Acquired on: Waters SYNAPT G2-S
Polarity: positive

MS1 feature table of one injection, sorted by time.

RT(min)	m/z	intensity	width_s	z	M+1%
5.48	151.914	2.7e2	10	-	-
5.48	130.001	1.9e2	6	-	-
5.48	218.854	1.2e2	2	-	-
5.48	281.086	9.6e1	5	-	-
5.49	193.922	2.0e2	5	-	-
5.49	191.922	1.9e2	15	-	-
5.49	188.928	1.3e2	7	-	-
5.49	250.885	1.0e2	7	-	-
5.49	371.013	1.0e2	7	-	-
5.49	179.980	1.9e2	3	-	-
5.49	117.953	1.8e2	3	-	-
5.49	138.964	1.6e2	7	-	-
5.50	234.849	1.6e2	8	-	-
5.50	60.984	1.2e2	4	-	-
5.50	229.128	1.5e2	7	-	-
5.50	142.953	1.2e2	3	-	-
5.51	200.134	1.5e2	9	-	-
5.51	82.010	1.2e2	4	-	-
5.52	223.895	3.1e2	6	-	-
5.52	166.949	2.2e2	6	-	-
5.52	71.926	2.2e2	4	-	-
5.52	159.090	1.5e2	2	-	-
5.52	114.960	1.4e2	3	-	-
5.52	103.950	1.1e2	3	-	-
5.52	201.096	8.9e1	5	-	-
5.52	87.940	8.4e1	2	-	-
5.52	357.819	6.2e1	4	-	-
5.52	171.140	3.8e2	4	-	-
5.52	197.118	1.9e2	3	-	-
5.52	428.013	1.2e2	5	-	-
5.52	219.920	9.1e1	2	-	-
5.53	115.959	3.4e2	9	-	-
5.53	231.108	2.6e2	3	-	-
5.53	140.060	1.8e2	5	-	-
5.53	149.898	1.6e2	10	-	-
5.53	410.996	1.4e2	5	-	-
5.53	168.944	1.4e2	6	-	-
5.53	159.952	1.0e2	3	-	-
5.53	187.913	1.6e2	3	-	-
5.54	118.080	1.6e2	2	-	-
5.54	102.949	1.2e2	3	-	-
5.54	135.986	1.1e2	3	-	-
5.54	232.932	1.0e2	3	-	-
5.54	167.905	3.3e2	3	-	-
5.54	128.965	2.5e2	4	-	-
5.54	279.847	2.0e2	6	-	-
5.54	201.099	2.0e2	9	-	-
5.54	88.977	1.6e2	5	-	-
5.54	192.929	1.2e2	6	-	-
5.54	140.086	8.0e1	5	-	-
5.56	225.099	2.3e2	4	-	-
5.56	100.927	2.0e2	15	-	-
5.56	275.869	1.7e2	5	-	-
5.56	199.169	1.3e2	4	-	-
5.56	247.882	1.1e2	3	-	-
5.56	124.949	1.2e2	12	-	-
5.56	142.955	1.0e2	2	-	-
5.57	100.952	4.1e2	7	-	-
5.57	258.871	2.9e2	2	-	-
5.57	138.956	2.3e2	5	-	-
5.57	156.882	1.5e2	12	-	-
5.57	195.919	7.7e1	3	-	-
5.57	348.052	1.8e2	4	-	-
5.57	239.136	1.8e2	1	-	-
5.57	131.944	1.7e2	8	-	-
5.57	309.919	1.2e2	6	-	-
5.57	97.956	1.2e2	4	-	-
5.57	122.055	9.4e1	3	-	-
5.58	114.964	2.5e2	12	-	-
5.58	207.973	1.1e2	3	-	-
5.58	144.073	3.5e2	2	-	-
5.58	114.085	3.5e2	3	-	-
5.58	181.977	2.9e2	1	-	-
5.58	186.945	1.7e2	4	-	-
5.58	282.888	9.9e1	2	-	-
5.58	193.920	2.8e2	3	-	-
5.58	143.951	1.9e2	3	-	-
5.58	303.867	1.6e2	2	-	-
5.58	428.011	1.5e2	2	-	-
5.58	87.940	1.1e2	2	-	-
5.58	275.872	9.8e1	2	-	-
5.58	138.946	7.1e1	2	-	-
5.59	225.096	2.4e2	2	-	-
5.59	262.846	1.3e2	3	-	-
5.59	196.899	1.1e2	6	-	-
5.60	393.980	1.9e2	5	-	-
5.60	195.112	1.2e2	3	-	-
5.61	301.057	2.4e2	5	-	-
5.61	170.088	1.8e2	7	-	-
5.61	229.127	1.7e2	5	-	-
5.61	95.969	1.7e2	25	-	-
5.61	209.971	1.6e2	14	-	-
5.61	175.910	7.6e1	3	-	-
5.62	184.875	3.1e2	8	-	-
5.62	236.927	2.7e2	4	-	-
5.62	301.059	2.4e2	8	-	-
5.62	218.853	1.1e2	7	-	-
5.62	101.959	9.9e1	3	-	-
5.62	215.078	3.0e2	4	-	-
5.62	96.966	1.6e2	7	-	-
